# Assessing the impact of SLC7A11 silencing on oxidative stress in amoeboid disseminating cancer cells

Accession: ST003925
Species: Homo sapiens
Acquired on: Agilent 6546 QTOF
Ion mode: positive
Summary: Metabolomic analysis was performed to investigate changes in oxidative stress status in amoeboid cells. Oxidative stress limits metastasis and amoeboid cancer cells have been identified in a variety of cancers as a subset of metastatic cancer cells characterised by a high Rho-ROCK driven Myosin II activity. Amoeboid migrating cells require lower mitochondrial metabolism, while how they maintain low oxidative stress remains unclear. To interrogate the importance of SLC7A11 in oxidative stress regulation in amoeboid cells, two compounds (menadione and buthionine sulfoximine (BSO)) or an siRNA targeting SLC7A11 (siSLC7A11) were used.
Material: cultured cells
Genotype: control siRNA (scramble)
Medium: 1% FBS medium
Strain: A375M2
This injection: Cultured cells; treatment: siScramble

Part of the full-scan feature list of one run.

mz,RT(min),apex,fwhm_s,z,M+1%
428.229,10.79,3.2e4,5,2,38
348.236,10.84,3.0e4,9,1,26
300.336,10.96,4.3e4,8,1,20
257.148,10.98,1.2e5,5,1,15
296.159,10.98,8.4e4,6,1,20
143.081,10.98,6.9e4,5,-,-
318.141,10.98,6.3e4,6,1,20
211.143,10.99,1.1e6,5,1,13
279.130,10.99,1.5e5,6,1,18
372.120,11.03,8.6e4,6,-,-
394.102,11.03,5.4e4,6,-,-
304.210,11.08,3.6e4,5,-,-
273.165,11.21,3.9e4,9,1,17
318.140,11.26,5.3e4,5,1,18
304.210,11.26,2.7e4,6,-,-
188.069,11.41,4.5e4,5,-,-
330.143,11.41,3.0e4,5,-,-
236.898,11.45,4.6e4,39,-,-
118.920,11.46,8.4e4,135,-,-
102.925,11.46,3.4e4,134,-,-
335.099,11.48,8.7e4,8,1,21
158.960,11.48,8.6e4,135,-,-
390.879,11.48,7.3e4,13,-,-
196.906,11.50,1.3e5,135,-,-
176.970,11.50,7.9e4,19,-,-
428.826,11.50,3.0e4,20,-,-
360.120,11.53,5.0e5,5,1,16
382.102,11.53,3.0e5,6,1,20
126.054,11.53,3.1e4,12,-,-
261.088,11.53,2.7e4,6,-,-
245.127,11.60,5.0e5,5,1,17
188.069,11.60,5.4e4,6,1,20
284.137,11.60,4.8e4,5,1,18
352.125,11.60,4.3e4,5,-,-
330.142,11.60,3.5e4,6,1,18
291.132,11.61,1.2e5,5,1,17
299.108,11.61,1.2e5,6,1,17
119.072,11.61,8.8e4,5,1,12
118.064,11.61,3.5e4,5,-,-
247.104,11.70,5.5e4,6,-,-
443.187,11.71,3.3e4,6,-,-
200.142,11.80,3.5e4,5,-,-
324.048,11.93,9.6e4,6,1,15
353.219,12.00,1.3e5,6,1,30
162.126,12.00,4.1e4,4,-,-
245.126,12.10,6.4e5,6,1,15
313.113,12.10,1.8e5,6,1,19
119.072,12.10,9.8e4,6,-,-
291.131,12.10,8.3e4,6,1,23
118.064,12.10,3.8e4,5,-,-
185.113,12.16,4.2e4,5,-,-
328.329,12.26,3.2e4,6,1,25
399.196,12.38,1.2e5,6,1,25
318.139,12.43,5.4e4,5,-,-
460.286,12.43,2.7e4,5,-,-
367.234,12.48,1.9e5,6,1,28
1022.335,12.48,5.1e4,12,-,-
190.084,12.48,4.7e4,5,-,-
929.670,12.48,4.4e4,12,-,-
1135.703,12.48,3.7e4,12,3,214
294.182,12.48,3.3e4,6,-,-
929.760,12.48,3.3e4,11,-,-
1277.792,12.50,6.2e4,11,-,-
1277.917,12.50,6.0e4,12,-,-
1022.535,12.50,5.8e4,11,-,-
1277.666,12.50,4.9e4,12,2,96
372.149,12.50,4.9e4,6,1,20
929.579,12.50,3.5e4,12,-,-
929.852,12.50,3.4e4,8,-,-
1277.538,12.50,3.3e4,15,2,167
1024.633,12.50,3.1e4,12,-,-
929.487,12.50,3.1e4,12,-,-
1022.234,12.50,3.0e4,13,2,165
243.277,12.51,1.5e5,6,1,20
1135.816,12.51,5.7e4,12,3,104
1022.637,12.51,5.1e4,13,-,-
1278.292,12.51,3.3e4,12,-,-
226.251,12.51,3.2e4,5,-,-
1277.548,12.51,3.1e4,13,2,177
425.381,12.53,9.1e4,8,1,28
443.186,12.53,6.6e4,6,1,27
1022.434,12.53,5.7e4,12,-,-
1022.839,12.53,3.0e4,13,-,-
1024.533,12.53,2.7e4,11,-,-
298.319,12.55,7.3e4,6,1,20
443.186,12.78,3.7e4,5,-,-
385.143,12.91,3.9e4,6,1,20
460.353,13.11,1.6e5,6,1,29
355.329,13.15,3.9e5,6,1,25
346.256,13.46,7.2e4,5,1,22
287.303,13.48,7.2e5,5,1,18
270.277,13.48,4.9e4,5,1,18
269.134,13.50,4.6e4,8,1,19
357.345,13.51,4.4e5,9,1,25
375.355,13.51,5.3e4,9,1,24
328.160,13.53,4.0e5,5,1,19
357.085,13.60,3.8e4,5,1,24
341.350,13.65,3.7e4,7,1,25
446.215,13.66,5.7e4,4,1,26
493.013,13.68,6.7e4,6,1,17
333.248,13.76,3.2e4,5,1,18
266.170,13.86,3.5e4,5,-,-
447.289,14.21,2.8e4,12,1,28
536.279,14.36,3.5e4,6,1,27
453.377,14.38,2.8e4,5,1,29
444.355,14.40,3.7e4,6,1,32
242.282,14.41,4.3e4,5,1,20
359.324,14.50,1.1e5,5,1,28
648.223,14.53,3.2e4,6,1,36
368.325,14.63,3.1e5,5,1,24
496.336,14.70,4.5e4,50,1,29
550.429,14.73,3.5e4,8,1,30
406.200,14.75,1.4e5,6,1,31
320.256,14.78,1.2e5,5,1,25
345.085,14.78,3.9e4,6,1,20
147.079,14.78,3.0e4,5,1,14
336.251,14.80,5.4e4,5,1,23
274.272,14.91,5.3e4,5,1,21
257.134,14.93,1.9e5,7,1,16
313.355,14.93,3.2e4,8,1,22
213.145,14.95,1.4e5,6,1,14
355.366,14.96,3.7e5,7,1,26
338.340,14.96,4.6e4,8,-,-
423.367,14.98,1.5e5,5,1,31
318.298,15.00,4.5e4,5,1,26
523.176,15.01,7.2e4,5,1,37
339.372,15.11,1.6e6,8,1,26
322.345,15.11,2.5e5,8,1,28
249.220,15.13,3.7e4,14,1,24
399.196,15.16,4.2e4,18,1,23
505.331,15.16,3.6e4,13,1,29
397.181,15.41,3.4e4,6,1,18
288.288,15.43,5.1e4,6,1,21
261.223,15.48,6.5e4,5,1,16
501.387,15.48,3.7e4,6,1,26
301.073,15.53,2.9e4,6,1,18
288.288,15.66,3.9e4,5,1,25
214.252,15.68,1.4e5,6,1,16
648.224,15.70,1.9e5,6,1,34
431.092,15.73,5.7e4,5,1,28
453.074,15.75,3.5e4,5,1,28
230.247,15.78,7.8e4,5,1,17
273.089,15.90,5.3e4,5,1,21
355.330,15.91,3.2e4,6,1,28
158.153,16.05,8.4e4,7,1,11
342.371,16.06,5.6e4,5,1,19
273.108,16.11,3.3e4,6,1,14
648.224,16.13,3.0e4,7,1,34
225.147,16.15,1.3e5,7,1,16
247.129,16.15,6.4e4,7,1,18
277.251,16.15,2.8e4,21,-,-
265.103,16.28,4.8e4,6,1,19
325.320,16.28,3.2e4,7,1,30
412.351,16.31,1.2e5,6,1,27
265.103,16.43,6.1e4,6,1,15
337.124,16.43,5.5e4,6,-,-
368.325,16.45,2.2e5,5,1,27
309.129,16.46,8.7e4,6,1,17
339.153,16.46,3.0e4,6,1,16
253.263,16.51,1.5e5,6,1,20
382.341,16.51,4.4e4,5,1,21
522.353,16.51,3.6e4,25,-,-
214.252,16.58,1.5e5,5,1,19
309.129,16.63,7.1e4,7,1,17
270.314,16.66,4.3e4,5,1,17
300.288,16.66,3.5e4,5,1,27
342.371,16.66,3.2e4,5,1,28
311.145,16.68,1.4e5,11,1,19
340.354,16.71,3.7e4,12,-,-
339.336,16.75,1.2e6,6,1,25
287.084,16.75,6.1e4,10,1,16
553.386,16.81,4.7e4,44,1,34
537.392,16.83,5.6e4,52,-,-
316.319,16.85,3.3e4,4,1,24
367.207,16.86,5.1e4,5,1,22
417.142,16.88,4.1e4,5,1,23
333.166,16.90,3.9e5,6,1,20
311.184,16.90,7.4e4,6,1,19
355.147,16.90,4.9e4,6,1,19
255.121,16.90,4.7e4,6,1,18
237.111,16.90,3.7e4,6,1,15
209.116,16.90,2.7e4,6,1,18
339.553,16.93,3.5e4,10,-,-
340.364,16.95,2.7e5,7,-,-
339.336,16.97,1.8e7,9,1,31
270.278,16.97,3.0e5,9,1,22
114.091,16.97,1.5e5,9,1,9
226.252,16.97,1.1e5,9,1,18
321.325,16.97,8.5e4,9,1,26
266.283,16.97,6.5e4,9,1,21
297.288,16.97,4.6e4,5,1,22
112.075,16.97,4.0e4,9,1,11
268.262,16.97,3.5e4,9,1,29
280.298,16.97,3.2e4,9,-,-
308.293,16.97,3.2e4,9,1,26
128.106,16.98,4.5e4,8,1,10
451.162,17.08,4.1e4,6,1,26
304.299,17.13,5.8e6,5,1,24
212.236,17.13,3.1e5,5,1,19
242.283,17.13,1.0e5,7,1,18
